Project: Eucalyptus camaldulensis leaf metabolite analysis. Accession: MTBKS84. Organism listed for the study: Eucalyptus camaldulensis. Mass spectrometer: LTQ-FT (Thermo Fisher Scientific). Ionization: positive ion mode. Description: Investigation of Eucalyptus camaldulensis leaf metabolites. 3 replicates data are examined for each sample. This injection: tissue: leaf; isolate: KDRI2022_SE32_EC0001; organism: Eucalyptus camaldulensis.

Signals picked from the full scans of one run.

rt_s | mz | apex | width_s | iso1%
1568 | 400.207 | 1.4e4 | 13 | -
1570 | 463.179 | 5.6e4 | 9 | -
1570 | 325.140 | 3.4e4 | 11 | -
1570 | 369.118 | 2.5e4 | 11 | -
1570 | 405.162 | 1.2e4 | 19 | -
1570 | 405.179 | 1.2e4 | 15 | -
1572 | 441.234 | 6.5e4 | 11 | 17
1572 | 371.168 | 5.4e4 | 13 | -
1572 | 349.186 | 3.5e4 | 8 | -
1572 | 458.260 | 2.9e4 | 11 | -
1572 | 333.191 | 2.8e4 | 11 | -
1572 | 355.173 | 2.6e4 | 11 | -
1572 | 366.213 | 2.5e4 | 17 | -
1572 | 1111.348 | 2.0e4 | 8 | 68
1572 | 547.143 | 1.8e4 | 10 | -
1572 | 350.218 | 1.8e4 | 19 | -
1572 | 515.210 | 1.6e4 | 12 | -
1572 | 464.219 | 1.3e4 | 11 | -
1572 | 434.203 | 1.3e4 | 8 | -
1572 | 811.921 | 1.2e4 | 33 | -
1574 | 376.028 | 3.3e4 | 61 | -
1574 | 542.187 | 1.7e4 | 9 | -
1574 | 488.219 | 1.2e4 | 9 | -
1579 | 458.224 | 5.7e4 | 21 | 25
1579 | 613.250 | 3.0e4 | 9 | -
1579 | 630.277 | 3.0e4 | 11 | -
1579 | 378.029 | 2.3e4 | 8 | -
1579 | 271.188 | 1.8e4 | 27 | -
1579 | 464.183 | 1.5e4 | 21 | -
1580 | 635.232 | 2.3e4 | 8 | -
1580 | 375.124 | 2.1e4 | 18 | -
1582 | 353.144 | 5.7e4 | 6 | -
1582 | 309.998 | 4.2e4 | 37 | -
1582 | 810.401 | 2.1e4 | 21 | -
1582 | 537.315 | 2.1e4 | 12 | -
1582 | 376.034 | 1.9e4 | 8 | -
1582 | 281.160 | 1.7e4 | 12 | -
1582 | 510.255 | 1.6e4 | 15 | -
1583 | 298.186 | 6.0e4 | 14 | -
1583 | 587.293 | 4.8e4 | 10 | -
1583 | 1279.388 | 3.4e4 | 14 | 73
1583 | 303.135 | 2.2e4 | 12 | -
1583 | 303.145 | 1.6e4 | 8 | -
1583 | 689.206 | 1.3e4 | 8 | -
1583 | 298.180 | 1.2e4 | 12 | -
1585 | 376.130 | 2.5e4 | 7 | -
1585 | 649.306 | 2.4e4 | 12 | -
1585 | 583.294 | 1.9e4 | 8 | -
1585 | 375.131 | 1.2e4 | 13 | -
1587 | 1274.433 | 6.1e4 | 14 | 80
1587 | 526.250 | 5.1e4 | 13 | 31
1587 | 727.265 | 4.6e4 | 9 | -
1587 | 329.160 | 2.7e4 | 11 | -
1587 | 428.163 | 2.6e4 | 10 | -
1587 | 370.176 | 2.4e4 | 13 | -
1587 | 558.219 | 1.7e4 | 15 | -
1587 | 491.213 | 1.7e4 | 13 | -
1587 | 563.174 | 1.7e4 | 13 | -
1587 | 335.134 | 1.7e4 | 13 | -
1587 | 699.309 | 1.7e4 | 8 | -
1587 | 353.149 | 1.3e4 | 11 | -
1587 | 509.223 | 1.1e4 | 9 | -
1589 | 721.291 | 6.0e4 | 11 | -
1589 | 531.206 | 3.9e4 | 14 | -
1589 | 293.120 | 3.0e4 | 8 | -
1589 | 370.161 | 2.3e4 | 14 | -
1589 | 375.117 | 2.2e4 | 14 | -
1589 | 353.136 | 2.1e4 | 13 | -
1589 | 347.162 | 1.6e4 | 13 | -
1591 | 828.425 | 6.5e4 | 10 | 51
1591 | 369.152 | 6.2e4 | 18 | 32
1591 | 487.199 | 5.0e4 | 14 | -
1591 | 657.289 | 3.9e4 | 8 | -
1591 | 951.382 | 3.5e4 | 10 | 51
1591 | 364.197 | 3.4e4 | 18 | -
1591 | 839.306 | 2.9e4 | 10 | -
1591 | 833.333 | 2.5e4 | 10 | -
1591 | 660.276 | 2.2e4 | 10 | -
1591 | 946.427 | 2.1e4 | 8 | -
1591 | 387.202 | 2.0e4 | 13 | -
1591 | 839.339 | 1.9e4 | 10 | -
1591 | 833.360 | 1.9e4 | 8 | -
1591 | 1073.510 | 1.9e4 | 12 | -
1591 | 307.994 | 1.8e4 | 86 | -
1591 | 834.348 | 1.8e4 | 10 | -
1591 | 715.317 | 1.7e4 | 12 | -
1591 | 249.206 | 1.6e4 | 53 | -
1591 | 948.434 | 1.6e4 | 6 | -
1591 | 309.991 | 1.2e4 | 14 | -
1591 | 374.218 | 1.2e4 | 10 | -
1591 | 721.255 | 1.2e4 | 9 | -
1593 | 484.207 | 4.5e4 | 12 | 44
1593 | 716.321 | 3.9e4 | 8 | -
1593 | 795.401 | 3.0e4 | 10 | -
1593 | 361.147 | 2.4e4 | 10 | -
1593 | 520.237 | 1.7e4 | 10 | -
1593 | 889.403 | 1.7e4 | 8 | -
1593 | 361.184 | 1.6e4 | 8 | -
1593 | 657.791 | 1.1e4 | 10 | -
1595 | 293.121 | 3.0e4 | 12 | -
1595 | 435.221 | 2.1e4 | 11 | -
1595 | 425.176 | 1.7e4 | 10 | -
1595 | 329.160 | 1.0e4 | 15 | -
1597 | 331.173 | 4.0e4 | 20 | -
1597 | 309.191 | 3.2e4 | 21 | -
1597 | 507.114 | 3.0e4 | 8 | -
1597 | 379.039 | 2.9e4 | 50 | 27
1597 | 549.186 | 2.5e4 | 17 | -
1597 | 371.168 | 1.0e4 | 22 | -
1599 | 452.213 | 7.4e4 | 12 | 23
1599 | 411.163 | 3.3e4 | 12 | -
1599 | 406.208 | 3.1e4 | 15 | -
1599 | 435.187 | 2.3e4 | 12 | -
1599 | 236.184 | 2.3e4 | 19 | -
1599 | 431.153 | 2.2e4 | 14 | -
1599 | 457.154 | 1.5e4 | 12 | -
1599 | 580.224 | 1.1e4 | 10 | -
1601 | 585.180 | 1.2e4 | 13 | -
1601 | 612.209 | 1.1e4 | 12 | -
1602 | 452.199 | 1.2e4 | 11 | -
1604 | 326.218 | 2.9e4 | 21 | -
1604 | 857.227 | 1.4e4 | 7 | -
1604 | 857.194 | 1.3e4 | 7 | 106
1606 | 857.244 | 4.8e4 | 9 | 86
1606 | 479.249 | 3.2e4 | 12 | -
1608 | 308.001 | 5.6e4 | 92 | -
1608 | 487.145 | 3.2e4 | 8 | -
1608 | 810.372 | 2.5e4 | 30 | 78
1608 | 522.218 | 1.3e4 | 12 | -
1608 | 610.275 | 1.1e4 | 16 | -
1610 | 326.218 | 5.8e4 | 6 | -
1610 | 376.028 | 3.3e4 | 39 | 22
1610 | 810.401 | 2.5e4 | 16 | 73
1610 | 617.375 | 2.5e4 | 12 | -
1610 | 405.174 | 2.3e4 | 9 | -
1610 | 332.176 | 2.1e4 | 15 | -
1610 | 376.035 | 2.0e4 | 18 | -
1610 | 455.153 | 1.8e4 | 7 | -
1610 | 400.218 | 1.7e4 | 10 | -
1610 | 542.151 | 1.6e4 | 6 | -
1610 | 527.174 | 1.5e4 | 18 | -
1610 | 450.198 | 1.4e4 | 6 | -
1611 | 331.165 | 2.2e4 | 17 | -
1611 | 549.159 | 2.0e4 | 9 | 37
1611 | 544.203 | 1.8e4 | 9 | -
1611 | 565.347 | 1.4e4 | 13 | -
1613 | 309.184 | 1.6e4 | 21 | -
1615 | 387.129 | 2.3e4 | 7 | -
1615 | 326.210 | 1.0e4 | 24 | -
1618 | 435.223 | 4.0e4 | 6 | 22
1618 | 387.129 | 3.2e4 | 6 | -
1618 | 531.185 | 1.0e4 | 9 | -
1620 | 457.205 | 6.2e4 | 9 | 30
1620 | 501.195 | 3.8e4 | 9 | -
1620 | 496.240 | 2.8e4 | 9 | -
1620 | 512.271 | 2.3e4 | 9 | -
1620 | 452.250 | 2.3e4 | 7 | -
1620 | 420.187 | 2.1e4 | 11 | -
1621 | 609.272 | 1.7e4 | 23 | -
1621 | 540.613 | 1.3e4 | 29 | -
1621 | 464.183 | 1.2e4 | 56 | -
1621 | 373.184 | 1.0e4 | 8 | -
1623 | 409.111 | 3.1e4 | 17 | -
1623 | 534.255 | 2.5e4 | 10 | -
1623 | 404.156 | 2.5e4 | 16 | -
1623 | 556.238 | 1.6e4 | 10 | -
1625 | 522.219 | 7.2e4 | 12 | 21
1625 | 505.193 | 4.6e4 | 12 | 24
1625 | 378.025 | 2.7e4 | 11 | -
1625 | 236.184 | 2.2e4 | 24 | -
1625 | 471.184 | 1.5e4 | 15 | -
1625 | 459.227 | 1.2e4 | 30 | -
1626 | 376.028 | 2.9e4 | 43 | -
1626 | 487.182 | 2.2e4 | 12 | -
1626 | 431.153 | 2.1e4 | 12 | -
1626 | 441.104 | 1.8e4 | 15 | -
1626 | 469.354 | 1.4e4 | 25 | -
1628 | 426.198 | 1.5e4 | 10 | -
1628 | 609.216 | 1.2e4 | 11 | -
1630 | 434.203 | 6.9e4 | 11 | 24
1630 | 439.158 | 4.7e4 | 11 | -
1630 | 340.161 | 1.7e4 | 13 | -
1630 | 345.116 | 1.7e4 | 13 | -
1630 | 271.188 | 1.6e4 | 27 | -
1631 | 487.216 | 6.7e4 | 16 | -
1633 | 435.221 | 6.4e4 | 19 | -
1633 | 482.260 | 5.9e4 | 16 | 26
1633 | 430.266 | 1.2e4 | 24 | -
1633 | 487.199 | 1.1e4 | 11 | -
1635 | 479.249 | 4.3e4 | 9 | 19
1635 | 470.166 | 4.2e4 | 11 | 36
1635 | 475.122 | 4.1e4 | 11 | -
1635 | 496.276 | 3.6e4 | 11 | -
1635 | 453.140 | 3.4e4 | 11 | -
1635 | 501.232 | 3.3e4 | 9 | -
1635 | 378.025 | 2.5e4 | 49 | 17
1635 | 407.155 | 2.5e4 | 9 | -
1635 | 429.137 | 2.1e4 | 9 | -
1635 | 515.211 | 1.8e4 | 11 | -
1635 | 424.182 | 1.2e4 | 8 | -
